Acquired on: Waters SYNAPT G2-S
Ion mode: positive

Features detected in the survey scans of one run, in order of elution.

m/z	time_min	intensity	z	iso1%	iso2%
405.358	9.61	2.3e3	-	-	-
383.315	9.61	6.8e2	-	-	-
301.074	9.61	4.8e2	-	-	-
714.585	9.61	4.6e2	-	-	-
339.286	9.61	4.4e2	-	-	-
702.535	9.61	4.0e2	-	-	-
418.264	9.61	3.4e2	-	-	-
645.463	9.63	1.8e3	-	-	-
795.603	9.63	7.9e2	-	-	-
489.289	9.63	5.4e2	-	-	-
818.617	9.63	4.2e2	-	-	-
512.379	9.63	3.1e2	-	-	-
601.437	9.65	2.3e3	-	-	-
623.451	9.65	2.1e3	-	-	-
694.519	9.65	4.5e2	-	-	-
826.622	9.66	4.7e2	-	-	-
727.534	9.66	3.8e2	-	-	-
513.423	9.66	3.3e2	-	-	-
796.620	9.66	3.2e2	-	-	-
557.411	9.68	2.1e3	-	-	-
794.603	9.68	1.3e3	-	-	-
392.313	9.68	1.1e3	-	-	-
732.509	9.68	7.6e2	-	-	-
551.504	9.68	4.8e2	-	-	-
816.601	9.68	4.8e2	-	-	-
199.180	9.68	3.7e2	-	-	-
626.661	9.68	3.4e2	-	-	-
838.632	9.68	3.1e2	2	90	-
325.212	9.71	4.7e2	-	-	-
522.383	9.71	4.6e2	-	-	-
811.590	9.71	4.3e2	-	-	-
387.137	9.71	4.0e2	-	-	-
442.301	9.71	3.9e2	-	-	-
846.695	9.71	3.9e2	-	-	-
844.686	9.71	3.8e2	-	-	-
383.328	9.71	3.8e2	-	-	-
301.076	9.71	3.7e2	-	-	-
1008.792	9.71	3.7e2	1	70	-
733.537	9.71	3.6e2	-	-	-
832.688	9.71	3.3e2	-	-	-
399.251	9.71	3.3e2	-	-	-
335.126	9.71	3.3e2	-	-	-
794.721	9.71	3.2e2	-	-	-
700.570	9.71	3.2e2	-	-	-
172.095	9.71	3.0e2	-	-	-
598.628	9.71	3.0e2	-	-	-
790.581	9.71	3.0e2	-	-	-
870.654	9.71	2.9e2	-	-	-
783.600	9.71	2.9e2	-	-	-
579.435	9.71	2.9e2	-	-	-
513.383	9.73	1.3e3	-	-	-
493.349	9.73	1.1e3	1	27	-
491.373	9.73	1.0e3	-	-	-
371.164	9.73	4.4e2	-	-	-
333.300	9.73	3.3e2	-	-	-
703.496	9.73	3.1e2	-	-	-
772.561	9.73	3.1e2	-	-	-
773.661	9.73	3.0e2	-	-	-
876.802	9.73	3.0e2	-	-	-
870.744	9.73	3.0e2	-	-	-
795.608	9.74	6.6e2	-	-	-
772.578	9.74	5.2e2	-	-	-
705.511	9.74	4.1e2	-	-	-
663.446	9.74	3.2e2	-	-	-
519.404	9.76	1.2e3	-	-	-
510.890	9.76	1.0e3	-	-	-
820.654	9.76	6.9e2	-	-	-
728.547	9.76	6.7e2	-	-	-
796.611	9.76	5.8e2	-	-	-
335.167	9.76	4.5e2	-	-	-
693.527	9.76	4.1e2	-	-	-
727.544	9.76	3.5e2	-	-	-
694.529	9.76	3.2e2	-	-	-
813.630	9.76	3.2e2	-	-	-
399.158	9.76	3.0e2	-	-	-
566.389	9.78	4.2e2	-	-	-
787.619	9.78	4.1e2	-	-	-
551.498	9.78	3.0e2	-	-	-
557.399	9.78	2.9e2	-	-	-
688.494	9.79	1.5e3	-	-	-
684.522	9.79	9.7e2	-	-	-
453.441	9.79	7.6e2	-	-	-
593.344	9.79	6.0e2	-	-	-
640.497	9.79	4.2e2	-	-	-
919.705	9.79	3.9e2	-	-	-
350.254	9.79	3.7e2	-	-	-
737.553	9.79	3.6e2	-	-	-
570.457	9.81	6.5e2	-	-	-
738.567	9.81	5.5e2	-	-	-
311.293	9.81	5.1e2	-	-	-
284.294	9.81	4.6e2	-	-	-
773.579	9.81	4.1e2	-	-	-
796.746	9.81	3.8e2	-	-	-
789.604	9.81	3.5e2	-	-	-
617.401	9.81	2.9e2	-	-	-
744.582	9.83	1.1e3	1	60	-
577.371	9.83	5.8e2	-	-	-
482.403	9.83	5.1e2	-	-	-
815.708	9.83	3.3e2	-	-	-
768.589	9.85	1.2e3	1	71	-
578.420	9.85	4.8e2	-	-	-
702.536	9.85	3.9e2	-	-	-
683.507	9.85	3.4e2	-	-	-
723.541	9.85	3.3e2	2	85	-
420.344	9.85	3.3e2	-	-	-
811.579	9.85	2.9e2	-	-	-
656.532	9.86	1.7e3	-	-	-
814.591	9.86	6.7e2	-	-	-
795.618	9.86	4.8e2	-	-	-
495.311	9.86	4.1e2	-	-	-
612.502	9.88	1.5e3	1	48	-
406.329	9.88	7.5e2	-	-	-
495.305	9.88	5.7e2	-	-	-
621.365	9.88	4.8e2	-	-	-
388.393	9.88	3.6e2	-	-	-
473.303	9.88	3.4e2	-	-	-
250.177	9.88	3.0e2	-	-	-
430.393	9.88	3.0e2	-	-	-
273.168	9.88	2.8e2	-	-	-
829.661	9.88	2.8e2	-	-	-
568.478	9.90	1.8e3	-	-	-
507.364	9.90	6.8e2	-	-	-
771.558	9.90	4.8e2	-	-	-
756.635	9.90	3.7e2	-	-	-
706.510	9.90	3.6e2	-	-	-
467.374	9.90	3.1e2	-	-	-
606.468	9.90	2.9e2	-	-	-
841.721	9.90	2.8e2	-	-	-
524.451	9.91	1.9e3	-	-	-
514.534	9.91	7.7e2	-	-	-
593.419	9.91	4.4e2	-	-	-
733.521	9.91	4.4e2	-	-	-
479.334	9.91	3.2e2	-	-	-
614.486	9.91	3.1e2	-	-	-
584.408	9.91	3.0e2	-	-	-
419.374	9.93	1.2e3	-	-	-
151.096	9.93	5.7e2	-	-	-
337.104	9.93	2.9e2	-	-	-
149.024	9.95	2.2e3	-	-	-
794.593	9.95	8.4e2	-	-	-
391.283	9.95	7.0e2	-	-	-
784.578	9.95	6.7e2	-	-	-
726.539	9.95	4.6e2	-	-	-
782.598	9.95	4.5e2	-	-	-
409.271	9.98	4.0e3	-	-	-
548.425	9.98	1.4e3	2	89	-
539.911	9.98	6.5e2	-	-	-
539.381	9.98	4.5e2	-	-	-
612.642	9.98	4.4e2	-	-	-
794.725	9.98	4.4e2	-	-	-
1078.819	9.98	4.3e2	-	-	-
896.768	9.98	3.9e2	-	-	-
898.778	9.98	3.9e2	-	-	-
383.315	9.98	3.7e2	-	-	-
439.195	9.98	3.7e2	-	-	-
813.692	9.98	3.3e2	-	-	-
902.814	9.98	3.3e2	-	-	-
921.730	9.98	3.2e2	-	-	-
879.740	9.98	2.8e2	-	-	-
347.315	9.99	6.0e2	-	-	-
845.690	9.99	5.9e2	1	58	-
506.321	9.99	5.5e2	-	-	-
645.466	9.99	4.0e2	-	-	-
675.522	9.99	3.4e2	-	-	-
551.341	9.99	3.4e2	-	-	-
732.535	9.99	3.4e2	-	-	-
704.546	9.99	3.2e2	-	-	-
510.326	9.99	3.1e2	-	-	-
512.420	9.99	3.1e2	-	-	-
872.703	9.99	3.1e2	-	-	-
460.194	9.99	3.0e2	-	-	-
395.209	10.01	6.1e2	-	-	-
677.477	10.01	4.0e2	-	-	-
839.288	10.01	3.4e2	-	-	-
813.595	10.01	3.3e2	-	-	-
870.749	10.01	3.2e2	-	-	-
797.619	10.01	3.1e2	-	-	-
898.740	10.01	3.0e2	-	-	-
418.264	10.01	3.0e2	-	-	-
664.504	10.01	2.8e2	-	-	-
689.489	10.03	8.3e2	-	-	-
654.514	10.03	7.0e2	-	-	-
705.503	10.03	6.6e2	-	-	-
309.280	10.03	5.1e2	-	-	-
391.340	10.03	5.1e2	-	-	-
701.524	10.03	4.9e2	-	-	-
691.494	10.03	4.8e2	-	-	-
863.640	10.03	4.4e2	-	-	-
917.701	10.03	4.4e2	1	63	-
865.680	10.03	4.1e2	-	-	-
747.551	10.03	3.9e2	-	-	-
663.445	10.03	3.8e2	-	-	-
827.653	10.03	3.6e2	-	-	-
705.541	10.03	3.4e2	-	-	-
420.345	10.03	3.3e2	-	-	-
771.609	10.03	3.3e2	-	-	-
895.713	10.03	3.1e2	-	-	-
903.728	10.03	2.9e2	-	-	-
815.642	10.05	4.5e2	-	-	-
806.600	10.05	3.8e2	-	-	-
923.750	10.05	3.4e2	-	-	-
407.339	10.05	3.4e2	-	-	-
675.513	10.05	3.3e2	-	-	-
452.395	10.05	3.1e2	-	-	-
733.517	10.06	4.6e2	-	-	-
427.281	10.06	4.1e2	-	-	-
720.519	10.06	3.3e2	-	-	-
839.651	10.06	3.2e2	-	-	-
917.694	10.06	3.2e2	-	-	-
311.294	10.08	7.3e2	-	-	-
672.524	10.08	5.8e2	-	-	-
605.398	10.08	5.7e2	-	-	-
658.503	10.08	2.8e2	-	-	-
759.225	10.10	9.9e2	-	-	-
621.373	10.10	9.7e2	-	-	-
540.445	10.10	9.4e2	1	41	-
628.496	10.10	6.3e2	-	-	-
871.707	10.10	4.9e2	-	-	-
495.352	10.10	4.7e2	-	-	-
561.366	10.10	4.4e2	-	-	-
639.490	10.10	3.7e2	-	-	-
435.368	10.10	3.2e2	-	-	-
584.472	10.11	1.0e3	1	26	-
496.420	10.11	6.0e2	-	-	-
836.768	10.11	4.9e2	-	-	-
351.098	10.11	4.2e2	-	-	-
838.782	10.11	3.5e2	-	-	-
727.538	10.11	3.3e2	-	-	-
468.389	10.11	3.2e2	-	-	-
827.630	10.11	3.0e2	-	-	-
795.725	10.11	2.8e2	-	-	-
851.788	10.13	4.1e2	-	-	-
280.096	10.13	3.9e2	-	-	-
495.346	10.13	3.4e2	-	-	-
593.413	10.13	3.1e2	-	-	-
638.392	10.13	3.0e2	-	-	-
473.398	10.15	1.8e3	1	30	-
511.354	10.15	1.5e3	1	27	-
466.532	10.15	7.5e2	-	-	-
801.690	10.15	5.2e2	1	41	-
301.075	10.15	4.3e2	-	-	-
787.678	10.15	4.0e2	-	-	-
628.505	10.15	3.9e2	-	-	-
775.616	10.15	3.7e2	-	-	-
495.380	10.15	3.7e2	-	-	-
831.696	10.15	3.6e2	-	-	-
621.448	10.15	3.5e2	-	-	-
898.767	10.15	3.5e2	-	-	-
700.568	10.15	3.3e2	-	-	-
658.527	10.15	3.0e2	-	-	-
577.328	10.15	3.0e2	-	-	-
787.623	10.15	2.8e2	-	-	-
794.610	10.17	5.7e2	-	-	-
568.927	10.17	4.0e2	-	-	-
818.615	10.17	3.9e2	-	-	-
577.446	10.18	2.5e3	2	73	-
338.341	10.18	2.1e3	1	21	-
568.933	10.18	4.9e2	-	-	-
842.669	10.18	4.0e2	-	-	-
689.476	10.18	3.6e2	-	-	-
771.556	10.18	3.2e2	-	-	-
131.064	10.18	3.2e2	-	-	-
824.758	10.20	5.1e2	-	-	-
445.263	10.22	8.1e2	1	34	-
533.309	10.22	5.6e2	-	-	-
762.213	10.22	3.6e2	-	-	-
819.617	10.22	3.6e2	-	-	-
649.439	10.22	3.0e2	-	-	-
677.514	10.22	2.9e2	-	-	-
635.488	10.22	2.9e2	-	-	-
822.748	10.25	6.5e2	-	-	-
857.700	10.25	6.3e2	-	-	-
841.667	10.25	5.9e2	-	-	-
747.540	10.25	5.7e2	-	-	-
489.292	10.25	5.0e2	-	-	-
544.459	10.25	4.9e2	-	-	-
827.707	10.25	4.8e2	-	-	-
844.683	10.25	4.4e2	-	-	-
789.642	10.25	3.9e2	-	-	-
593.421	10.25	3.7e2	-	-	-
821.740	10.25	3.6e2	-	-	-
841.727	10.25	3.5e2	-	-	-
383.316	10.25	3.5e2	-	-	-
855.681	10.25	3.4e2	-	-	-
663.456	10.25	3.4e2	-	-	-
175.132	10.25	3.3e2	-	-	-
738.574	10.25	3.3e2	-	-	-
173.078	10.25	3.3e2	-	-	-
494.352	10.25	3.1e2	-	-	-
309.276	10.25	2.9e2	-	-	-
783.609	10.25	2.8e2	-	-	-
759.221	10.26	1.9e3	-	-	-
686.201	10.26	1.1e3	1	44	22
725.520	10.26	5.0e2	-	-	-
770.559	10.26	4.6e2	-	-	-
871.699	10.26	4.3e2	-	-	-
684.202	10.28	2.0e3	-	-	-
685.202	10.28	1.5e3	-	-	-
703.505	10.28	1.2e3	2	98	-
506.316	10.28	7.2e2	-	-	-
681.491	10.30	2.1e3	1	70	-
760.218	10.30	1.8e3	1	46	24
612.554	10.30	1.2e3	1	37	-
462.290	10.30	7.0e2	-	-	-
687.195	10.30	5.6e2	1	43	-
781.581	10.30	4.4e2	-	-	-
813.602	10.30	4.3e2	-	-	-
761.572	10.30	4.0e2	-	-	-
417.239	10.30	3.6e2	-	-	-
351.141	10.30	3.4e2	-	-	-
239.150	10.30	2.8e2	-	-	-
759.558	10.30	2.8e2	-	-	-
659.479	10.31	2.1e3	2	92	-
637.466	10.33	3.7e3	2	57	-
420.344	10.33	1.4e3	1	29	-
645.457	10.33	5.7e2	-	-	-
539.380	10.33	5.3e2	-	-	-
566.388	10.33	4.5e2	-	-	-
439.221	10.33	3.4e2	-	-	-
668.616	10.33	3.0e2	-	-	-
379.192	10.33	2.9e2	-	-	-
615.454	10.35	3.6e3	2	87	-
758.220	10.35	2.9e3	-	-	-
550.343	10.35	5.8e2	-	-	-
523.336	10.35	5.7e2	-	-	-
436.318	10.35	5.7e2	-	-	-
803.649	10.35	4.9e2	-	-	-
337.273	10.35	3.9e2	-	-	-
263.237	10.35	3.9e2	-	-	-
829.677	10.35	3.6e2	-	-	-
782.588	10.35	3.2e2	-	-	-
747.574	10.35	3.2e2	-	-	-
561.359	10.35	3.1e2	-	-	-
859.605	10.37	1.1e3	-	-	-
507.367	10.37	5.5e2	-	-	-
443.303	10.37	4.2e2	-	-	-
870.700	10.37	3.7e2	-	-	-
539.371	10.37	3.5e2	-	-	-
899.777	10.37	3.5e2	-	-	-
658.510	10.37	3.2e2	-	-	-
313.185	10.37	3.1e2	-	-	-
758.562	10.37	2.9e2	-	-	-
838.658	10.37	2.8e2	-	-	-
593.440	10.38	3.2e3	2	60	-
793.596	10.38	6.4e2	-	-	-
600.437	10.38	6.3e2	-	-	-
512.378	10.38	4.0e2	-	-	-
776.552	10.38	3.7e2	-	-	-
700.520	10.38	3.6e2	-	-	-
565.352	10.38	3.1e2	-	-	-
914.667	10.38	2.9e2	-	-	-
571.427	10.40	3.4e3	2	48	-
696.648	10.40	1.8e3	1	57	-
875.577	10.40	3.8e2	-	-	-
638.572	10.40	3.5e2	-	-	-
792.671	10.40	3.3e2	-	-	-
738.567	10.40	3.3e2	-	-	-
549.413	10.42	3.3e3	2	49	-
540.901	10.42	8.4e2	-	-	-
594.369	10.42	4.4e2	-	-	-
473.306	10.42	4.2e2	-	-	-
597.952	10.42	3.8e2	2	100	-
819.610	10.42	3.0e2	1	76	-
851.787	10.42	2.9e2	-	-	-
527.401	10.43	2.8e3	-	-	-
606.466	10.43	2.4e3	2	63	-
726.534	10.43	5.6e2	1	58	-
815.652	10.43	4.5e2	-	-	-
1046.749	10.43	4.2e2	-	-	-
898.779	10.43	3.7e2	-	-	-
598.486	10.43	2.8e2	-	-	-
150.113	10.43	2.8e2	-	-	-
505.387	10.45	1.5e3	-	-	-
1002.726	10.45	1.2e3	1	40	-
199.180	10.45	3.3e2	-	-	-
363.309	10.45	3.2e2	-	-	-
419.315	10.47	9.0e2	-	-	-
860.609	10.47	7.7e2	-	-	-
761.222	10.47	5.4e2	-	-	-
593.418	10.47	3.9e2	-	-	-
952.725	10.47	3.8e2	-	-	-
780.708	10.47	3.3e2	-	-	-
449.266	10.47	3.3e2	-	-	-
701.538	10.47	3.2e2	-	-	-
923.738	10.47	3.1e2	-	-	-
598.630	10.47	3.1e2	-	-	-
549.488	10.47	3.0e2	-	-	-
275.163	10.47	2.9e2	-	-	-
948.716	10.49	1.0e3	-	-	-
824.767	10.49	8.1e2	-	-	-
857.701	10.49	5.3e2	-	-	-
830.669	10.49	4.2e2	-	-	-
783.598	10.49	3.8e2	-	-	-
512.415	10.49	3.6e2	-	-	-
554.461	10.49	2.9e2	-	-	-
843.712	10.49	2.9e2	-	-	-
849.772	10.49	2.8e2	-	-	-
958.702	10.51	2.3e3	1	59	18
904.690	10.51	1.2e3	1	28	-
810.753	10.51	9.9e2	1	53	-
